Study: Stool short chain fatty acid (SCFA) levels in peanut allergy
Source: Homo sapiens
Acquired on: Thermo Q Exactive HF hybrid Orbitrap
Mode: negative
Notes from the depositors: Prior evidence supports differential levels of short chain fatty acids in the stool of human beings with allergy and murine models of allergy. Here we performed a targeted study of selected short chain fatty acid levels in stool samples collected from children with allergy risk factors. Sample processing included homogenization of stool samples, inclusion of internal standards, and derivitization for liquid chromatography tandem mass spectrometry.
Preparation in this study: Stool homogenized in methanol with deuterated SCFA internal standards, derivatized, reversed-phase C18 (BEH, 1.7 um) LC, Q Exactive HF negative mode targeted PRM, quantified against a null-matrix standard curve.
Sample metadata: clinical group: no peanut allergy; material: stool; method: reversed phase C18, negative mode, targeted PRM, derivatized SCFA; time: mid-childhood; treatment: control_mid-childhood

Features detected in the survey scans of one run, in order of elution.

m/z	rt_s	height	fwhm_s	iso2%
315.1596	621	1.9e4	4	-
174.9963	621	1.4e4	2	-
358.1117	621	7.8e3	9	-
339.9081	621	6.1e3	2	-
219.9494	621	5.9e3	5	-
356.1147	621	1.9e4	36	-
361.1653	621	1.2e4	3	-
203.0555	621	7.7e3	8	-
305.9172	621	7.2e3	3	-
430.8600	621	6.2e3	6	-
197.8071	621	6.2e3	2	-
219.8447	621	5.9e3	10	-
215.0506	621	2.0e4	5	-
488.0804	621	1.9e4	44	-
425.0957	621	1.1e4	37	-
417.0817	621	9.3e3	50	-
424.1022	621	7.2e3	3	-
261.9187	621	6.5e3	3	-
253.1441	622	7.9e3	8	-
241.1051	622	7.4e3	3	-
185.0809	622	7.4e3	20	-
403.8779	622	5.9e3	9	-
329.2329	622	5.9e3	3	-
199.1331	622	6.4e3	10	-
215.1645	622	2.0e4	4	-
255.1597	622	6.6e3	7	-
154.9893	622	5.9e3	3	-
339.1808	623	1.1e4	3	-
485.0690	623	7.6e3	8	-
217.1438	623	7.4e3	11	-
417.1115	623	1.1e4	14	-
200.0095	623	6.8e3	3	-
181.0159	623	6.3e3	2	-
159.1015	623	6.1e3	3	-
395.1294	623	1.3e4	15	-
383.1335	623	9.2e3	9	-
461.1225	623	8.9e3	3	-
180.9291	623	8.6e3	14	-
379.0793	623	8.6e3	2	-
253.9031	623	7.7e3	1	-
227.1282	623	6.3e3	3	-
445.0832	623	1.0e4	43	-
392.8692	624	6.5e3	3	-
460.0856	624	1.6e4	37	-
271.1911	624	8.2e3	7	-
247.8896	624	7.1e3	11	-
187.9408	624	6.1e3	2	-
174.9965	624	1.2e4	5	-
377.1400	624	8.2e3	15	-
337.1840	624	7.3e3	12	-
199.0967	624	7.2e3	16	-
342.8723	624	7.1e3	6	-
305.9172	624	7.1e3	4	-
197.9222	624	7.0e3	2	-
496.1013	624	6.4e3	2	-
411.1329	625	9.6e3	37	-
316.8963	625	6.8e3	4	-
437.0702	625	1.9e4	24	-
428.1137	625	1.2e4	45	-
313.1749	625	9.9e3	46	-
393.1410	625	8.5e3	7	-
189.0759	625	7.3e3	2	-
196.9430	625	6.9e3	7	-
381.1140	625	8.8e3	20	-
342.9470	625	7.3e3	15	-
385.9384	625	6.6e3	5	-
366.9301	625	5.8e3	2	-
299.1858	626	2.1e4	7	-
174.9140	626	1.6e4	9	-
424.1021	626	6.7e3	3	-
325.9006	626	6.6e3	11	-
379.2334	626	6.6e3	3	-
180.8986	626	6.5e3	2	-
329.2329	626	5.8e3	2	-
314.1141	626	6.7e3	2	-
184.8948	626	6.2e3	5	-
491.0860	626	1.3e4	15	-
372.1926	626	9.5e3	3	-
396.1538	626	7.7e3	5	-
430.9278	626	6.8e3	2	-
439.1403	626	6.5e3	8	-
159.1014	626	6.2e3	2	-
327.2171	626	1.0e4	4	-
311.1493	626	9.7e3	2	-
187.8726	626	7.2e3	5	-
216.8531	626	6.5e3	4	-
175.8862	626	6.5e3	3	-
337.1475	626	5.9e3	3	-
159.9807	627	8.3e3	19	-
218.9336	627	6.7e3	12	-
397.2227	627	1.5e4	3	-
227.1282	627	6.7e3	4	-
430.8598	627	6.0e3	4	-
297.2409	627	2.3e4	4	-
244.1537	627	6.8e3	7	-
410.1614	627	6.4e3	4	-
351.2173	627	9.7e3	2	-
356.9236	627	8.4e3	18	-
203.0555	627	8.3e3	33	-
159.9379	627	7.2e3	15	-
